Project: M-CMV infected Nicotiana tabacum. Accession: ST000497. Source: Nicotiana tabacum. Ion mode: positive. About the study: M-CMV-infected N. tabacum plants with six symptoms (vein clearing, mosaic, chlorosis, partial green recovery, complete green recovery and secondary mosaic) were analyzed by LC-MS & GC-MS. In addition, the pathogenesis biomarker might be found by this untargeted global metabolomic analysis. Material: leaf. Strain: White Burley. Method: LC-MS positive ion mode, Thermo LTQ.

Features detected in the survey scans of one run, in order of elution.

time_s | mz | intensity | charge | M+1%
189 | 431.5 | 1.5e4 | - | -
190 | 437.4 | 2.3e4 | - | -
190 | 568.2 | 2.2e4 | 1 | 45
190 | 267.2 | 1.9e4 | - | -
190 | 356.2 | 1.6e4 | - | -
190 | 579.1 | 1.4e4 | - | -
190 | 432.3 | 4.8e4 | - | -
190 | 748.5 | 2.3e4 | - | -
190 | 536.2 | 1.9e4 | - | -
190 | 495.0 | 1.8e4 | - | -
190 | 619.9 | 1.5e4 | - | -
190 | 314.3 | 1.5e4 | - | -
191 | 295.2 | 3.1e4 | - | -
191 | 94.2 | 3.0e4 | - | -
191 | 366.1 | 2.7e4 | 1 | 40
191 | 371.3 | 2.7e4 | - | -
191 | 176.1 | 2.5e4 | - | -
191 | 552.5 | 4.8e4 | - | -
191 | 553.6 | 3.5e4 | - | -
191 | 462.9 | 1.8e4 | - | -
191 | 620.4 | 1.5e4 | 1 | 50
192 | 554.2 | 6.2e4 | 1 | 36
192 | 600.4 | 5.5e4 | 1 | 34
192 | 559.4 | 3.2e4 | - | -
192 | 119.0 | 1.8e4 | - | -
192 | 324.5 | 1.8e4 | - | -
192 | 688.3 | 6.4e4 | 1 | 41
192 | 303.5 | 1.7e4 | - | -
192 | 260.2 | 1.5e4 | - | -
193 | 316.2 | 1.9e4 | - | -
193 | 255.2 | 1.7e4 | - | -
193 | 332.5 | 1.5e4 | - | -
193 | 454.4 | 7.4e4 | - | -
193 | 171.1 | 4.0e4 | - | -
193 | 262.2 | 2.4e4 | - | -
193 | 156.1 | 2.0e4 | - | -
193 | 517.0 | 1.9e4 | - | -
193 | 418.3 | 1.5e4 | - | -
194 | 472.0 | 2.3e4 | - | -
194 | 545.5 | 2.0e4 | - | -
194 | 298.1 | 1.4e4 | - | -
194 | 540.2 | 4.4e4 | 1 | 35
194 | 511.2 | 2.9e4 | - | -
194 | 400.2 | 2.3e4 | - | -
194 | 299.3 | 1.7e4 | - | -
194 | 699.9 | 2.5e4 | - | -
194 | 359.3 | 2.0e4 | - | -
194 | 380.6 | 1.4e4 | - | -
195 | 397.1 | 3.0e4 | 1 | 21
195 | 375.3 | 1.4e4 | - | -
195 | 214.1 | 6.6e4 | - | -
195 | 190.1 | 4.6e4 | - | -
195 | 434.4 | 2.3e4 | 1 | 37
195 | 552.4 | 2.1e4 | - | -
195 | 496.2 | 2.1e4 | - | -
195 | 386.1 | 1.7e4 | - | -
195 | 328.3 | 1.5e4 | - | -
195 | 405.3 | 1.5e4 | - | -
195 | 492.4 | 1.4e4 | - | -
195 | 360.3 | 1.4e4 | - | -
196 | 423.2 | 2.6e4 | - | -
196 | 231.3 | 2.3e4 | - | -
196 | 269.2 | 1.9e4 | - | -
196 | 342.3 | 1.7e4 | - | -
196 | 293.1 | 1.7e4 | - | -
196 | 516.3 | 1.6e4 | 1 | 47
196 | 497.3 | 1.6e4 | - | -
196 | 221.0 | 1.4e4 | - | -
196 | 278.5 | 4.7e4 | - | -
196 | 118.0 | 3.7e4 | - | -
196 | 347.4 | 3.2e4 | - | -
196 | 348.3 | 3.1e4 | 1 | 30
196 | 495.6 | 1.6e4 | - | -
196 | 193.3 | 1.5e4 | - | -
196 | 488.3 | 1.5e4 | - | -
196 | 451.6 | 1.4e4 | - | -
196 | 507.9 | 1.4e4 | - | -
196 | 631.3 | 3.6e4 | 1 | 25
197 | 226.2 | 5.0e4 | - | -
197 | 630.7 | 4.1e4 | - | -
197 | 638.4 | 2.1e4 | - | -
197 | 486.8 | 2.0e4 | - | -
197 | 227.2 | 1.9e4 | - | -
197 | 350.3 | 1.9e4 | - | -
197 | 332.3 | 1.8e4 | - | -
197 | 439.2 | 1.7e4 | 1 | 43
197 | 257.1 | 1.6e4 | - | -
197 | 268.1 | 5.9e4 | - | -
197 | 240.0 | 5.1e4 | - | -
197 | 295.3 | 4.6e4 | - | -
197 | 194.2 | 3.9e4 | - | -
197 | 404.2 | 2.3e4 | - | -
197 | 685.6 | 2.2e4 | 1 | 57
197 | 273.2 | 2.0e4 | - | -
197 | 419.3 | 1.5e4 | - | -
197 | 418.3 | 1.4e4 | - | -
197 | 637.9 | 1.4e4 | - | -
197 | 684.3 | 1.3e4 | - | -
198 | 159.1 | 6.9e4 | - | -
198 | 296.2 | 4.1e4 | - | -
198 | 438.1 | 2.5e4 | - | -
198 | 644.2 | 2.3e4 | - | -
198 | 457.6 | 1.6e4 | - | -
198 | 341.2 | 1.4e4 | - | -
198 | 250.2 | 2.0e4 | - | -
198 | 458.6 | 1.9e4 | 1 | 45
199 | 481.3 | 4.3e4 | 1 | 47
199 | 487.2 | 2.5e4 | - | -
199 | 160.1 | 2.0e4 | - | -
199 | 503.5 | 2.0e4 | 1 | 41
199 | 461.9 | 1.8e4 | - | -
199 | 242.0 | 6.7e4 | - | -
199 | 374.2 | 4.2e4 | - | -
199 | 247.2 | 3.7e4 | - | -
199 | 243.0 | 2.1e4 | - | -
199 | 207.1 | 1.9e4 | - | -
199 | 222.1 | 1.7e4 | - | -
199 | 393.3 | 1.6e4 | - | -
199 | 379.3 | 1.5e4 | - | -
199 | 316.3 | 2.2e4 | - | -
199 | 313.2 | 1.8e4 | - | -
199 | 600.4 | 1.5e4 | - | -
200 | 337.9 | 5.0e4 | 1 | 34
200 | 343.3 | 3.8e4 | - | -
200 | 462.5 | 3.5e4 | - | -
200 | 463.6 | 2.2e4 | - | -
200 | 503.0 | 1.7e4 | 1 | 46
200 | 380.4 | 1.5e4 | - | -
200 | 616.2 | 1.3e4 | 1 | 62
200 | 684.3 | 3.0e4 | - | -
200 | 146.1 | 1.6e4 | - | -
200 | 158.2 | 1.5e4 | - | -
201 | 302.2 | 6.6e4 | - | -
201 | 174.1 | 3.2e4 | - | -
201 | 307.3 | 3.1e4 | - | -
201 | 86.3 | 3.0e4 | - | -
201 | 726.5 | 1.6e4 | - | -
201 | 364.4 | 6.2e4 | 1 | 34
201 | 295.9 | 4.7e4 | - | -
201 | 352.4 | 2.3e4 | - | -
201 | 315.2 | 1.8e4 | - | -
201 | 223.1 | 1.6e4 | - | -
201 | 368.3 | 1.6e4 | - | -
201 | 310.3 | 1.5e4 | - | -
202 | 312.3 | 1.5e4 | - | -
202 | 520.1 | 1.8e4 | - | -
202 | 254.2 | 1.7e4 | - | -
202 | 647.5 | 1.6e4 | - | -
202 | 177.1 | 1.4e4 | - | -
203 | 564.4 | 5.9e4 | 1 | 27
203 | 147.0 | 2.6e4 | - | -
203 | 294.4 | 2.6e4 | - | -
203 | 129.1 | 2.3e4 | - | -
203 | 442.3 | 2.0e4 | - | -
203 | 470.2 | 1.3e4 | - | -
203 | 268.1 | 2.2e4 | - | -
203 | 230.1 | 2.1e4 | - | -
203 | 262.2 | 1.9e4 | - | -
203 | 471.4 | 1.7e4 | - | -
203 | 229.1 | 3.1e4 | - | -
203 | 343.3 | 2.3e4 | - | -
203 | 429.1 | 1.7e4 | - | -
203 | 435.6 | 1.4e4 | - | -
203 | 506.4 | 1.4e4 | - | -
204 | 252.1 | 2.3e4 | - | -
204 | 458.4 | 1.5e4 | - | -
204 | 536.2 | 3.4e4 | - | -
204 | 535.2 | 2.0e4 | - | -
204 | 734.4 | 1.9e4 | - | -
204 | 390.5 | 1.9e4 | - | -
204 | 518.6 | 1.5e4 | - | -
205 | 538.2 | 4.4e4 | - | -
205 | 104.0 | 2.6e4 | - | -
205 | 246.1 | 2.1e4 | - | -
205 | 537.3 | 2.1e4 | - | -
205 | 552.1 | 1.7e4 | - | -
205 | 856.9 | 1.6e4 | 1 | 50
205 | 431.4 | 1.6e4 | - | -
205 | 457.6 | 1.5e4 | - | -
205 | 324.3 | 1.5e4 | - | -
205 | 547.4 | 1.4e4 | - | -
205 | 426.5 | 1.3e4 | - | -
205 | 718.3 | 2.1e4 | 1 | 44
205 | 384.1 | 2.0e4 | - | -
206 | 685.6 | 1.6e4 | - | -
206 | 515.4 | 1.4e4 | - | -
206 | 303.4 | 5.3e4 | - | -
206 | 278.5 | 4.9e4 | - | -
206 | 92.2 | 2.7e4 | - | -
206 | 86.3 | 2.4e4 | - | -
206 | 400.8 | 1.5e4 | - | -
206 | 344.3 | 4.5e4 | 1 | 30
206 | 258.2 | 2.2e4 | - | -
206 | 346.3 | 1.8e4 | - | -
206 | 389.3 | 1.5e4 | - | -
206 | 325.4 | 1.3e4 | - | -
207 | 272.2 | 6.2e4 | - | -
207 | 182.8 | 6.1e4 | - | -
207 | 173.1 | 5.2e4 | - | -
207 | 273.2 | 2.2e4 | - | -
